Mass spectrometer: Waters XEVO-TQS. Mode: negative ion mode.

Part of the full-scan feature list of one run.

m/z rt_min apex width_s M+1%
820.465 4.74 1.4e7 13 -
820.593 4.74 1.4e7 13 -
738.985 4.74 1.3e7 13 -
739.049 4.74 1.3e7 13 -
738.473 4.74 1.2e7 11 -
141.738 4.74 1.2e7 16 -
656.479 4.74 1.0e7 13 -
574.931 4.74 7.8e6 16 -
821.233 4.74 7.1e6 21 -
738.729 4.79 1.4e7 11 -
820.529 4.79 1.3e7 11 -
738.921 4.79 1.3e7 11 -
820.337 4.79 1.3e7 11 -
656.799 4.79 1.3e7 13 -
820.401 4.79 1.2e7 13 -
820.913 4.79 1.2e7 11 -
738.409 4.79 1.2e7 16 -
656.927 4.79 1.2e7 16 -
820.273 4.79 1.2e7 11 -
656.607 4.79 1.2e7 11 -
656.735 4.79 1.1e7 11 -
656.415 4.79 1.0e7 11 -
738.537 4.79 1.0e7 16 -
656.863 4.79 1.0e7 11 -
821.041 4.79 1.0e7 11 -
656.543 4.79 9.8e6 13 -
738.345 4.79 9.7e6 13 -
657.055 4.79 9.5e6 18 -
656.671 4.79 9.2e6 13 -
738.281 4.79 9.0e6 11 -
574.867 4.79 8.9e6 21 -
574.675 4.79 8.6e6 13 -
656.991 4.79 8.3e6 13 -
739.113 4.79 8.2e6 11 -
738.217 4.79 8.1e6 16 -
574.803 4.79 8.1e6 21 -
821.169 4.79 8.1e6 13 -
739.305 4.79 8.0e6 18 -
575.123 4.79 7.9e6 18 -
821.105 4.79 7.9e6 13 -
657.119 4.79 7.8e6 18 -
574.995 4.79 7.4e6 26 -
574.611 4.79 7.2e6 21 -
656.351 4.79 7.2e6 13 -
574.739 4.79 7.2e6 21 -
574.547 4.79 7.2e6 21 -
508.680 4.79 7.0e6 8 -
344.870 4.79 7.0e6 16 -
657.183 4.79 6.9e6 16 -
492.934 4.79 6.9e6 18 -
575.059 4.79 6.9e6 11 -
426.425 4.79 6.3e6 11 -
345.190 4.79 6.2e6 11 -
820.209 4.79 6.2e6 13 -
574.419 4.79 5.9e6 11 -
344.806 4.79 5.8e6 13 -
656.287 4.79 5.7e6 18 -
509.065 4.79 5.7e6 16 -
574.483 4.79 5.6e6 21 -
427.065 4.79 5.6e6 11 -
344.742 4.79 5.6e6 13 -
345.062 4.79 5.6e6 26 -
509.001 4.79 5.6e6 11 -
574.355 4.79 5.5e6 21 -
427.001 4.79 5.4e6 24 -
426.937 4.79 5.4e6 26 -
821.617 4.79 5.3e6 13 -
508.616 4.79 5.3e6 11 -
410.741 4.79 5.1e6 26 -
508.937 4.79 5.1e6 13 -
492.678 4.79 5.1e6 24 -
508.873 4.79 5.0e6 13 -
411.061 4.79 4.9e6 18 -
492.486 4.79 4.2e6 18 -
427.193 4.79 4.2e6 16 -
410.613 4.79 4.1e6 13 -
492.742 4.79 4.1e6 13 -
410.421 4.79 3.7e6 16 -
492.870 4.79 3.7e6 24 -
410.869 4.79 3.6e6 16 -
657.311 4.79 3.3e6 16 -
426.873 4.83 7.3e6 21 -
426.617 4.83 6.8e6 13 -
410.677 4.83 6.2e6 13 -
426.553 4.83 5.3e6 16 -
508.488 4.83 5.1e6 24 -
345.126 4.83 4.8e6 18 -
410.997 4.83 4.5e6 13 -
492.614 4.83 4.5e6 13 -
344.550 4.83 4.3e6 18 -
410.549 4.83 3.5e6 13 -
345.254 4.83 3.5e6 16 -
344.934 4.88 5.4e6 13 -
344.486 4.88 5.2e6 16 -
298.842 4.92 3.3e6 37 -
298.650 4.92 2.2e6 45 -
178.806 4.96 5.6e6 32 -
178.742 4.96 4.8e6 26 -
179.190 4.96 4.4e6 95 -
364.971 4.96 3.2e6 16 -
